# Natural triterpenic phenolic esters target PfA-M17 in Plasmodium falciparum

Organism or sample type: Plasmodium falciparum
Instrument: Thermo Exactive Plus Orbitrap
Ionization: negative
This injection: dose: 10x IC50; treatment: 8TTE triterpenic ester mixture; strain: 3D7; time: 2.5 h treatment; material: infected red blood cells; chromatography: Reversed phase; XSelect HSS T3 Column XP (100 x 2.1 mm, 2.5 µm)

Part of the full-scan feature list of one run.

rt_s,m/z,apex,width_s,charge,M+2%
1263,345.244,6.7e5,3,-,-
1263,640.527,6.6e5,5,1,-
1263,346.241,3.7e6,5,1,6
1263,390.248,2.1e6,5,1,-
1263,325.184,1.5e6,7,1,-
1263,401.309,1.1e6,3,1,-
1263,569.454,7.9e5,5,1,-
1263,449.339,4.7e5,14,1,-
1264,512.443,5.1e5,17,1,-
1264,401.338,7.0e5,7,1,-
1264,414.334,5.4e5,7,-,-
1265,465.334,4.7e6,6,1,5
1265,528.475,6.6e5,7,-,-
1265,269.224,1.2e6,5,1,-
1266,343.297,1.3e6,5,1,-
1267,492.406,9.1e5,11,1,-
1267,324.255,7.7e5,7,1,-
1267,496.376,5.5e5,8,1,-
1267,417.323,4.8e5,15,-,-
1267,375.287,4.7e5,6,-,-
1268,399.359,1.3e6,8,-,-
1268,374.266,8.2e5,5,-,-
1268,448.307,5.7e5,5,-,-
1268,373.263,1.4e6,6,-,-
1268,425.339,1.1e6,7,1,-
1268,468.381,6.5e5,8,1,-
1268,369.312,5.7e5,6,1,-
1269,488.407,1.1e6,7,-,-
1269,387.323,1.0e6,6,-,-
1269,464.363,9.8e5,7,1,27
1269,355.297,3.7e6,12,1,-
1270,471.348,1.8e6,5,1,-
1270,367.297,1.1e6,6,1,-
1270,457.365,5.6e5,12,1,-
1270,334.239,2.8e6,6,1,-
1270,399.323,2.3e6,8,1,-
1270,475.392,2.1e6,6,1,-
1270,621.533,7.0e5,5,1,-
1270,519.399,5.1e5,6,1,-
1270,474.396,5.0e5,5,-,-
1271,428.349,1.4e6,6,1,-
1271,380.281,5.8e5,6,1,-
1271,639.543,5.4e5,5,1,-
1272,384.276,2.4e6,5,1,-
1272,567.485,1.5e6,4,1,-
1272,344.260,1.3e6,5,1,84
1272,336.255,1.1e6,6,1,-
1272,389.264,1.0e6,6,1,-
1272,697.622,5.2e5,4,1,-
1272,388.267,5.0e5,5,-,-
1272,470.433,4.9e5,6,1,-
1272,425.302,3.9e6,6,1,4
1272,469.365,3.4e6,13,1,5
1272,365.281,1.4e6,7,1,-
1273,369.276,2.3e6,6,1,-
1273,429.297,1.7e6,6,1,-
1273,445.320,5.0e5,11,1,27
1274,485.360,8.1e5,28,1,-
1274,624.532,6.1e5,4,1,-
1274,297.243,4.9e5,7,-,-
1274,311.223,5.9e5,5,1,-
1275,471.380,1.7e6,8,1,-
1276,430.281,1.8e6,6,1,-
1276,428.338,6.3e5,5,1,-
1276,442.365,5.6e5,9,1,-
1276,447.336,5.3e5,7,1,28
1276,376.263,2.3e6,5,1,30
1276,443.386,1.6e6,6,1,-
1276,332.225,7.7e5,5,-,-
1277,632.173,5.1e6,9,1,7
1277,672.189,6.2e5,10,1,-
1277,493.329,5.2e5,6,1,-
1277,646.189,3.7e6,9,1,9
1277,399.359,9.6e5,5,1,-
1278,443.305,8.7e5,5,1,30
1278,438.359,6.4e5,8,1,-
1278,465.334,4.0e6,6,1,-
1278,568.506,1.2e6,11,1,-
1278,676.190,9.4e5,10,-,-
1279,393.313,7.6e5,9,1,-
1280,470.360,7.4e5,6,1,-
1280,368.281,6.9e5,12,-,-
1281,377.281,6.8e5,7,1,-
1281,470.336,6.7e5,9,-,-
1281,337.206,6.1e5,5,1,-
1282,399.287,1.6e6,7,1,-
1282,319.228,2.7e6,10,1,-
1283,475.392,4.2e6,7,1,4
1283,471.348,2.8e6,5,1,-
1283,431.313,1.4e6,5,1,-
1283,427.318,1.4e6,14,1,-
1283,428.349,1.1e6,5,1,-
1283,404.305,8.7e5,5,-,-
1283,519.399,7.5e5,7,-,-
1283,474.396,1.0e6,7,-,-
1284,469.332,2.1e6,9,-,-
1284,373.263,5.8e5,6,-,-
1284,290.176,4.8e5,5,-,-
1285,423.323,2.8e6,7,1,-
1285,647.395,2.2e6,8,1,11
